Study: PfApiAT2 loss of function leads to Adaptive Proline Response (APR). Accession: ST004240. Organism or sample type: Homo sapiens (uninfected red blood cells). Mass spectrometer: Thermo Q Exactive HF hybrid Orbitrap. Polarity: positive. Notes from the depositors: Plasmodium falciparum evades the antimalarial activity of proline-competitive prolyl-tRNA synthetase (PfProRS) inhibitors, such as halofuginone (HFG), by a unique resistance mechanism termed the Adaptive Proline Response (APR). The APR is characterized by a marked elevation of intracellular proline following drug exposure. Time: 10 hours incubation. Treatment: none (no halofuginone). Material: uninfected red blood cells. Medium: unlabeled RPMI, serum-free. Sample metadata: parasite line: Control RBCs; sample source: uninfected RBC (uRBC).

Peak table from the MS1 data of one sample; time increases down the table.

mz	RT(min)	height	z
195.123	5.24	2.4e5	-
711.200	5.26	1.7e6	1
669.179	5.26	1.4e6	1
651.144	5.26	1.4e6	-
652.150	5.26	9.3e5	-
300.201	5.26	6.1e5	-
653.141	5.26	4.4e5	1
223.081	5.26	3.3e5	-
214.100	5.26	2.4e5	-
165.113	5.27	1.1e6	-
283.175	5.27	5.9e5	-
102.128	5.27	4.3e5	-
124.087	5.28	1.8e6	-
146.081	5.28	3.3e5	-
123.081	5.28	2.5e5	-
285.334	5.29	3.0e5	-
74.096	5.29	2.7e6	-
163.133	5.32	1.2e6	-
124.087	5.34	2.0e6	-
83.060	5.35	2.8e5	-
163.133	5.35	1.1e6	-
74.096	5.38	2.6e6	-
124.087	5.38	2.4e6	-
130.159	5.38	4.8e5	-
684.162	5.38	4.6e5	1
550.628	5.38	3.4e5	1
369.084	5.38	2.5e5	-
182.985	5.40	1.7e6	-
141.958	5.40	1.5e6	-
159.969	5.40	6.4e5	-
98.512	5.40	4.4e5	-
172.956	5.40	3.5e5	-
113.964	5.40	2.3e5	-
108.081	5.41	8.9e5	-
675.223	5.42	3.6e5	1
721.229	5.42	1.5e6	1
616.155	5.42	2.9e5	-
774.541	5.43	2.5e6	1
108.081	5.43	8.9e5	-
86.283	5.44	2.7e5	-
772.525	5.45	2.8e5	1
338.341	5.45	2.4e5	-
83.616	5.45	8.0e5	-
83.615	5.45	2.9e5	-
83.728	5.45	3.9e5	-
788.520	5.46	9.1e5	-
86.731	5.46	2.5e5	-
83.392	5.46	4.2e5	-
83.728	5.47	4.1e5	-
484.282	5.47	3.0e5	1
789.524	5.47	5.3e5	-
766.572	5.47	3.4e5	1
738.542	5.48	6.4e5	1
792.551	5.50	1.5e6	1
790.536	5.50	1.4e6	1
80.502	5.50	5.8e5	-
80.613	5.50	2.3e5	-
794.567	5.50	1.4e6	1
722.511	5.50	5.7e5	1
796.582	5.51	9.3e5	1
85.170	5.51	3.8e5	-
782.602	5.52	1.0e6	1
755.575	5.52	9.6e5	1
85.393	5.52	5.5e5	-
84.946	5.52	3.4e5	-
85.505	5.52	2.4e5	-
730.573	5.52	1.0e6	1
729.561	5.52	6.7e5	-
82.279	5.53	8.2e5	-
754.536	5.53	3.4e5	-
141.958	5.53	3.2e5	-
728.557	5.54	1.4e6	-
118.065	5.54	6.4e5	-
82.390	5.54	4.1e5	-
599.502	5.54	3.7e5	1
82.277	5.55	3.3e5	-
762.503	5.55	3.0e5	-
726.539	5.55	2.4e6	1
738.505	5.55	6.4e5	1
771.565	5.55	3.8e5	-
186.076	5.57	1.6e6	1
138.055	5.57	1.5e6	-
700.526	5.57	1.2e6	1
204.086	5.57	2.5e6	1
82.727	5.57	2.6e5	-
746.567	5.58	2.6e6	1
82.503	5.58	4.5e5	-
79.836	5.58	3.7e5	-
732.552	5.59	3.4e5	1
360.362	5.60	7.9e5	-
172.956	5.60	3.7e5	-
131.930	5.60	2.6e5	-
113.964	5.60	2.4e5	-
182.985	5.61	1.8e6	-
141.958	5.61	1.4e6	-
79.836	5.61	8.8e5	-
242.284	5.61	4.4e5	1
110.020	5.61	2.9e5	-
577.519	5.61	7.3e5	1
575.503	5.61	4.1e5	1
